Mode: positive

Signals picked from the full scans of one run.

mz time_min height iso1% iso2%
369.428 0.22 1.0e5 - -
383.203 0.22 5.5e4 26 -
364.313 0.23 3.9e4 - -
355.154 0.23 3.7e4 - -
377.265 0.25 9.3e4 - -
353.323 0.25 7.6e4 - -
361.220 0.25 7.2e4 - -
352.358 0.25 5.7e4 - -
377.196 0.25 4.7e4 - -
397.329 0.26 1.2e5 - -
369.240 0.26 1.1e5 - -
381.144 0.26 9.8e4 18 45
351.250 0.26 5.6e4 26 50
359.231 0.26 3.9e4 - -
379.299 0.26 3.8e4 - -
374.995 0.27 1.2e5 11 -
389.291 0.27 9.5e4 - -
369.312 0.27 9.3e4 - -
360.375 0.27 8.9e4 - -
384.320 0.27 6.2e4 - -
375.172 0.27 5.2e4 - -
385.310 0.27 4.4e4 - -
367.302 0.27 4.0e4 - -
355.341 0.27 3.9e4 - -
395.330 0.27 3.8e4 - -
350.987 0.28 9.4e4 - -
381.352 0.28 6.5e4 - -
365.318 0.28 5.3e4 - -
363.330 0.28 5.0e4 - -
389.359 0.28 4.3e4 - -
358.244 0.28 4.2e4 - -
378.297 0.29 5.9e4 - -
387.363 0.29 5.8e4 - -
364.261 0.30 7.3e4 - -
360.840 0.30 5.9e4 39 -
397.398 0.30 4.1e4 - -
388.281 0.30 3.6e4 - -
369.327 0.32 5.4e5 - -
366.373 0.32 2.5e5 25 -
377.301 0.32 2.3e5 - -
383.367 0.32 1.5e5 - -
377.322 0.32 1.1e5 - -
356.353 0.32 1.0e5 - -
367.067 0.32 7.3e4 19 -
387.328 0.33 3.8e4 - -
366.298 0.34 1.6e5 - -
384.332 0.34 1.3e5 - -
384.395 0.34 1.3e5 - -
362.957 0.34 1.0e5 - -
367.280 0.34 5.3e4 - -
359.961 0.34 4.3e4 - -
386.377 0.34 3.9e4 - -
353.002 0.34 3.6e4 - -
376.297 0.35 8.0e5 - -
351.001 0.35 2.1e5 - -
372.362 0.35 2.0e5 - -
366.975 0.35 1.5e5 - -
369.390 0.35 9.8e4 19 -
375.306 0.35 8.4e4 - -
390.276 0.35 8.1e4 - -
380.350 0.35 7.3e4 - -
369.145 0.35 6.1e4 - -
376.932 0.35 5.7e4 - -
363.179 0.35 4.8e4 - -
369.408 0.35 4.3e4 - -
358.392 0.35 3.7e4 - -
409.344 0.52 5.6e4 - -
466.534 0.66 9.2e4 - -
469.387 0.66 6.8e4 31 4
468.389 0.67 9.4e4 - -
474.348 0.67 7.5e4 14 -
461.272 0.67 6.7e4 28 18
459.353 0.67 5.1e4 24 -
480.281 0.67 4.5e4 - -
455.166 0.67 4.4e4 - -
488.301 0.67 4.2e4 - -
479.868 0.67 4.1e4 - -
458.275 0.67 3.7e4 38 -
494.566 0.69 1.0e5 - -
453.209 0.69 9.5e4 - -
468.413 0.69 7.8e4 15 -
485.361 0.69 5.2e4 - -
469.365 0.69 5.0e4 34 -
479.411 0.69 4.6e4 - -
505.388 0.72 2.3e5 - -
522.528 0.72 1.4e5 - -
508.517 0.72 1.4e5 - -
519.514 0.72 9.3e4 - -
524.964 0.72 4.7e4 - -
508.333 0.73 1.8e5 - -
502.468 0.73 6.3e4 - -
511.378 0.73 5.4e4 - -
512.504 0.75 3.2e5 - -
537.395 0.75 2.2e5 - -
536.886 0.75 1.4e5 - -
515.007 0.75 1.4e5 - -
536.166 0.75 7.4e4 - -
532.239 0.75 6.7e4 - -
506.499 0.75 5.7e4 - -
538.918 0.75 5.5e4 - -
